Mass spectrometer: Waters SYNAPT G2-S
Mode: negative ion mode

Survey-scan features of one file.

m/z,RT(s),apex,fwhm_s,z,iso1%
203.001,113,1.6e4,7,-,-
245.012,113,1.1e4,6,-,-
328.066,113,9.4e3,5,-,-
262.986,113,7.9e3,5,-,-
264.090,113,6.3e3,5,-,-
291.016,113,5.3e3,5,-,-
209.048,113,3.8e3,4,-,-
153.056,113,3.8e3,5,-,-
261.007,114,1.4e6,4,1,7
246.991,114,3.5e5,4,1,6
217.017,114,3.1e5,3,1,6
308.079,114,1.0e5,3,-,-
160.040,114,5.9e4,3,1,8
204.030,114,5.9e4,3,-,-
167.035,114,4.0e4,4,-,-
137.061,114,3.1e4,6,-,-
123.045,114,9.3e3,5,-,-
278.069,114,5.1e3,8,-,-
332.043,114,4.9e3,3,-,-
282.988,114,4.3e3,6,-,-
124.007,114,4.2e3,5,-,-
272.059,115,6.5e4,3,1,10
407.062,115,4.2e4,5,1,14
276.054,115,1.8e4,3,-,-
230.996,116,2.7e6,4,-,-
151.040,116,1.6e5,4,1,6
232.994,116,9.2e4,3,1,7
409.078,116,4.4e4,3,-,-
345.038,116,1.5e4,3,-,-
484.979,116,8.7e3,3,-,-
107.050,116,7.4e3,3,1,7
274.038,116,5.0e3,4,-,-
369.080,116,4.0e3,6,-,-
415.085,116,3.8e3,5,-,-
302.033,117,1.3e5,4,1,9
258.991,117,7.2e4,4,1,9
323.133,117,1.5e4,3,-,-
222.077,117,1.3e4,4,-,-
179.034,117,9.3e3,4,1,10
270.007,117,7.5e3,4,1,12
308.116,117,6.5e3,4,-,-
285.060,117,6.5e3,4,-,-
202.017,117,4.4e3,4,-,-
300.017,117,4.3e3,5,-,-
284.124,117,4.1e3,5,-,-
275.023,117,3.9e3,4,-,-
286.002,118,2.0e5,3,1,8
204.981,118,1.3e5,5,1,6
371.096,118,3.5e4,6,-,-
181.050,118,2.8e4,3,1,8
238.075,118,2.2e4,3,-,-
125.024,118,1.2e4,5,1,6
162.056,118,9.0e3,4,-,-
206.045,118,8.0e3,4,-,-
315.071,118,7.3e3,3,-,-
609.140,118,6.8e3,3,1,36
309.010,118,5.0e3,5,-,-
135.045,118,3.8e3,4,-,-
216.981,119,3.1e5,3,1,6
231.994,119,9.6e4,6,-,-
304.048,119,2.0e4,5,1,11
152.035,119,9.1e3,3,-,-
361.021,119,8.0e3,7,1,14
421.041,119,8.0e3,7,1,20
382.055,119,7.3e3,7,1,30
355.065,119,6.5e3,4,-,-
249.007,119,5.7e3,4,-,-
163.040,119,5.2e3,3,-,-
335.133,119,4.9e3,6,-,-
188.092,119,4.7e3,3,-,-
324.071,120,2.0e4,5,1,12
372.091,120,1.3e4,5,-,-
414.138,120,8.9e3,3,-,-
297.144,120,7.7e3,7,-,-
188.986,121,2.0e6,6,1,5
109.029,121,2.2e5,6,1,4
144.045,121,2.3e4,4,1,10
433.110,121,1.8e4,4,-,-
187.007,121,1.6e4,4,1,8
303.016,121,9.8e3,5,-,-
223.062,121,8.1e3,5,-,-
400.959,121,5.6e3,4,-,-
188.035,121,5.3e3,4,-,-
222.077,123,1.1e5,4,-,-
176.002,123,1.6e4,4,-,-
227.997,123,1.0e4,5,-,-
156.066,123,9.1e3,5,-,-
230.012,123,4.2e3,4,-,-
285.060,124,3.3e4,4,-,-
175.024,124,2.4e4,4,1,8
113.024,124,1.6e4,4,-,-
278.106,124,1.3e4,4,-,-
350.126,124,7.1e3,3,-,-
365.142,124,6.2e3,5,-,-
457.179,124,4.4e3,5,-,-
231.033,124,3.9e3,3,-,-
242.996,125,2.6e5,4,1,7
336.071,125,1.9e5,3,-,-
247.027,125,1.8e5,4,1,7
261.007,125,1.7e5,4,1,7
163.040,125,6.5e4,4,-,-
582.087,125,4.0e4,3,1,25
160.040,125,3.4e4,3,1,8
242.049,125,2.7e4,3,-,-
204.981,125,2.6e4,4,-,-
167.071,125,1.5e4,4,-,-
119.050,125,1.4e4,4,-,-
212.002,125,6.9e3,3,-,-
273.006,126,2.1e5,4,1,8
193.050,126,4.2e4,4,1,8
272.059,126,2.6e4,4,-,-
292.085,126,8.7e3,5,1,17
333.027,126,7.1e3,4,-,-
134.037,126,4.9e3,3,-,-
293.015,126,4.8e3,8,-,-
178.027,126,4.0e3,3,-,-
275.022,127,1.6e5,4,1,8
341.086,127,4.5e4,4,1,15
158.082,127,3.6e4,3,-,-
654.104,127,2.0e4,3,-,-
233.012,127,1.2e4,4,-,-
206.045,127,1.0e4,3,-,-
162.056,127,8.3e3,4,-,-
293.123,127,5.9e3,6,1,16
587.102,127,4.1e3,4,1,15
327.107,127,3.7e3,4,-,-
258.991,128,6.2e4,4,1,9
433.111,128,2.0e4,4,1,22
455.065,128,1.7e4,3,-,-
387.164,128,1.5e4,4,1,22
179.035,128,1.4e4,4,1,11
291.017,128,7.0e3,4,-,-
137.025,128,4.9e3,4,-,-
319.138,128,4.6e3,3,-,-
172.991,129,6.8e5,4,1,5
239.997,129,3.1e4,3,1,10
160.040,129,2.2e4,9,-,-
153.019,129,4.3e3,4,-,-
689.180,130,5.0e4,3,-,-
305.069,130,2.1e4,6,1,11
245.256,130,8.0e3,7,-,-
443.164,130,6.0e3,3,-,-
165.056,131,2.5e5,8,1,7
121.066,131,3.5e4,10,1,8
245.431,131,1.1e4,10,-,-
245.512,131,8.8e3,8,-,-
245.582,131,7.0e3,9,-,-
203.002,131,6.8e3,5,-,-
252.087,131,6.4e3,5,1,14
621.144,131,5.7e3,5,-,-
491.028,131,4.9e3,10,1,21
245.012,132,1.1e7,8,1,7
513.010,132,4.7e4,14,1,16
245.491,132,1.4e4,5,-,-
249.012,132,1.0e4,8,-,-
528.982,132,7.3e3,14,1,22
245.606,132,6.1e3,11,-,-
215.001,134,6.3e4,5,1,7
308.097,134,1.5e4,5,1,11
245.326,134,1.4e4,9,-,-
135.045,134,8.7e3,6,1,10
709.100,134,6.2e3,4,-,-
234.080,134,5.5e3,4,-,-
245.277,134,4.5e3,8,-,-
338.087,135,3.4e4,3,-,-
766.144,135,4.6e3,7,1,43
245.563,136,4.8e3,12,-,-
212.002,137,4.5e5,19,1,6
222.080,138,1.1e4,4,-,-
134.061,138,8.5e3,4,-,-
319.138,138,7.4e3,4,-,-
429.080,139,3.2e4,3,1,20
675.096,139,1.7e4,4,-,-
253.050,139,9.3e3,4,-,-
642.086,139,8.3e3,3,1,31
287.022,139,6.1e3,4,-,-
245.077,140,1.3e5,9,-,-
295.129,140,3.6e4,4,1,12
242.012,140,1.2e4,12,-,-
332.079,141,2.1e4,4,1,13
401.179,141,7.7e3,4,1,22
387.164,141,4.3e3,3,-,-
245.445,141,4.2e3,6,-,-
245.399,141,4.1e3,5,-,-
741.132,142,1.5e5,5,1,28
348.085,142,4.3e4,5,1,13
708.121,142,2.9e4,5,-,-
371.133,143,7.7e3,4,-,-
353.032,143,5.1e3,11,1,23
162.056,143,4.4e3,14,-,-
404.190,146,8.1e4,6,1,17
650.206,146,4.0e4,6,1,24
617.196,146,1.2e4,6,-,-
483.093,146,6.3e3,6,1,26
480.000,149,1.3e4,17,1,21
337.037,150,8.8e3,18,1,19
293.015,150,5.1e3,10,-,-
299.076,150,5.0e3,4,-,-
121.029,151,4.9e3,3,-,-
431.095,152,6.3e4,4,1,18
190.051,152,1.1e4,4,-,-
172.098,152,1.1e4,3,-,-
677.111,152,1.0e4,4,1,32
146.061,152,9.9e3,6,-,-
644.103,152,7.9e3,4,1,40
255.066,152,5.4e3,4,-,-
130.087,152,4.8e3,3,-,-
192.066,153,4.4e4,5,-,-
293.062,153,1.9e4,5,-,-
225.113,153,4.2e3,5,-,-
307.139,154,1.8e4,5,-,-
416.190,154,1.5e4,4,-,-
174.023,154,5.3e3,4,-,-
319.138,154,4.6e3,7,-,-
403.194,154,3.7e3,5,-,-
253.035,156,3.9e3,6,1,12
418.205,158,1.6e4,3,-,-
429.080,159,1.4e4,3,-,-
461.104,159,3.8e3,5,1,18
163.040,160,2.3e4,4,1,9
119.050,160,1.6e4,4,1,9
399.163,160,4.4e3,5,1,21
172.098,161,4.3e4,4,1,8
130.087,161,2.6e4,4,-,-
295.129,161,1.3e4,4,1,17
266.994,161,1.1e4,24,1,11
363.128,161,5.4e3,5,1,12
214.108,162,1.5e4,5,1,12
416.190,162,8.3e3,7,1,22
325.091,162,7.3e3,4,-,-
241.107,162,7.1e3,4,1,10
347.133,163,6.4e3,4,-,-
189.077,163,5.8e3,4,-,-
227.128,163,5.0e3,5,-,-
360.146,164,7.5e3,5,1,24
283.081,165,2.0e4,4,-,-
418.205,165,3.8e3,5,-,-
182.082,167,1.2e5,4,1,8
173.081,167,6.2e3,5,-,-
138.092,167,5.3e3,4,-,-
194.045,169,1.1e5,4,1,8
231.077,169,1.0e5,4,1,10
150.056,169,7.5e4,4,1,7
347.133,169,2.2e4,4,1,16
156.045,169,4.1e3,3,-,-
399.163,170,7.7e3,4,1,24
380.173,170,4.1e3,5,1,18
431.095,171,1.6e5,4,1,17
374.133,171,2.0e4,3,1,19
170.082,171,1.9e4,4,-,-
453.077,171,9.4e3,4,1,19
635.192,171,9.1e3,4,1,39
165.055,172,1.8e4,4,-,-
375.163,172,1.8e4,4,1,20
171.102,172,1.6e4,8,1,8
218.996,172,6.5e3,28,1,10
345.153,173,1.2e4,4,-,-
549.156,173,4.8e3,4,1,28
373.147,173,4.1e3,4,-,-
348.145,173,3.8e3,5,-,-
401.179,174,1.6e4,7,1,21
297.097,174,7.4e3,4,-,-
242.139,175,5.5e4,5,1,12
172.098,175,4.8e4,5,-,-
203.001,175,4.4e4,18,1,8
303.180,175,3.0e4,5,1,17
403.194,175,1.6e4,5,1,22
123.045,175,4.8e3,13,1,10
184.098,176,7.8e5,4,1,7
430.205,176,2.6e4,4,1,19
391.182,176,1.7e4,4,1,19
140.108,176,1.3e4,4,-,-
652.158,176,5.4e3,4,-,-
445.074,178,1.5e5,5,1,17
269.044,178,4.2e4,5,1,14
891.152,178,2.8e4,5,-,-
175.024,178,9.4e3,5,1,7
113.024,178,3.8e3,6,-,-
165.055,179,1.4e4,5,1,10
475.084,179,7.0e3,3,1,25
253.050,179,6.1e3,3,-,-
147.045,179,5.5e3,5,-,-
361.148,180,1.3e4,4,-,-
228.124,180,9.3e3,4,-,-
240.123,180,7.2e3,4,1,13
416.189,180,5.1e3,4,-,-
345.154,181,1.4e4,4,1,15
239.090,181,5.4e3,5,1,11
416.153,181,4.3e3,9,1,18
217.108,182,7.9e4,4,1,9
164.035,183,5.3e3,4,-,-
595.160,184,2.3e4,4,1,25
349.148,185,1.6e5,4,1,13
271.060,185,1.9e4,5,-,-
219.123,185,1.7e4,4,1,9
228.123,185,1.1e4,4,1,13
371.130,185,8.2e3,4,1,16
172.098,186,4.0e5,5,1,6
447.090,186,1.3e5,3,1,18
367.183,186,2.8e4,5,1,18
361.148,186,1.0e4,5,1,21
128.108,186,1.0e4,5,-,-
556.249,186,6.7e3,5,-,-
199.097,186,6.5e3,5,1,10
642.174,186,6.2e3,5,-,-
175.025,186,5.9e3,6,-,-
433.111,186,5.5e3,5,-,-
242.139,189,9.9e3,5,-,-
201.113,190,7.5e3,5,1,11
183.102,190,3.7e3,5,-,-
278.106,191,7.6e3,5,1,18
320.116,191,5.6e3,15,1,15
591.166,191,4.1e3,4,-,-
175.097,192,6.4e3,3,-,-
361.148,193,2.3e4,4,1,15
347.133,193,1.7e4,4,-,-
244.119,193,1.3e4,4,-,-
204.066,194,6.3e4,4,1,10
242.139,194,1.4e4,5,1,13
303.095,194,5.0e3,3,-,-
158.061,194,4.1e3,4,-,-
281.113,195,5.1e4,4,1,12
359.169,195,7.7e3,3,-,-
237.124,195,4.6e3,4,-,-
477.173,196,2.5e4,4,1,20
383.168,196,2.1e4,4,1,19
385.184,197,7.2e3,5,1,23
443.059,197,7.2e3,5,1,25
445.074,197,7.0e3,5,1,28
345.118,197,5.4e3,5,-,-
433.110,197,4.2e3,4,-,-
265.119,201,3.2e4,5,-,-
419.095,201,3.9e3,3,-,-
361.148,202,2.4e4,4,1,18
322.095,202,6.0e3,4,-,-
477.173,203,7.4e4,4,1,21
295.081,204,8.9e3,5,1,15
121.029,204,8.3e3,5,1,8
385.184,205,1.2e5,4,1,16
433.205,206,5.2e3,4,1,22
347.169,207,4.6e3,7,1,22
405.210,208,8.3e3,6,1,19
325.139,209,4.1e4,5,1,13
266.139,209,1.2e4,5,-,-
387.200,211,3.7e5,5,1,16
775.404,211,2.5e4,4,1,37
449.105,211,1.0e4,5,1,21
797.385,211,6.8e3,5,1,31
455.186,211,5.7e3,8,1,19
433.111,212,3.8e3,5,-,-
201.113,213,7.6e3,6,1,9
363.164,213,7.2e3,6,1,16
277.128,214,4.6e3,5,-,-
447.091,215,5.7e3,4,1,23
385.185,217,5.3e3,4,1,18
593.182,217,4.6e3,4,1,30
144.046,218,3.2e4,4,1,8
325.092,218,1.4e4,4,1,15
187.007,218,8.8e3,45,-,-
306.137,218,8.6e3,4,1,17
210.077,219,6.2e3,4,-,-
377.143,219,5.0e3,6,1,17
239.128,219,4.5e3,5,-,-
245.093,220,1.0e4,5,1,17
277.129,220,6.9e3,5,1,13
184.098,220,6.0e3,5,1,17
216.124,222,4.7e4,4,1,11
116.035,222,1.3e4,5,1,4
634.245,222,8.7e3,4,1,31
417.116,223,5.1e5,5,1,17
835.237,223,9.9e4,5,1,39
857.219,223,1.5e4,5,1,45
175.025,223,8.7e3,5,1,8
636.170,223,4.9e3,6,1,33
537.064,223,4.4e3,6,-,-
113.024,223,4.3e3,6,1,7
439.098,224,8.6e3,6,-,-
485.103,224,4.7e3,6,1,18
289.165,226,4.4e3,5,-,-
204.066,227,1.4e4,4,1,9
268.064,227,8.9e3,21,-,-
327.107,227,4.8e3,4,-,-
160.077,227,4.2e3,4,-,-
389.215,228,1.1e4,4,1,19
447.090,228,8.8e3,5,1,16
295.129,229,1.4e4,4,1,14
439.097,230,7.2e3,7,1,24
417.116,231,1.1e6,5,1,18
835.237,231,3.4e5,5,1,39
857.218,231,3.2e4,5,1,41
1044.800,231,1.6e4,5,-,-
175.025,231,7.9e3,5,-,-
485.103,231,5.9e3,7,1,26
113.024,231,4.8e3,5,-,-
537.064,231,4.3e3,7,1,31
433.111,234,1.1e4,5,1,23
321.154,234,4.1e3,5,-,-
447.126,234,3.9e3,4,1,21
383.169,235,1.4e4,5,1,19
256.154,235,5.2e3,5,1,12
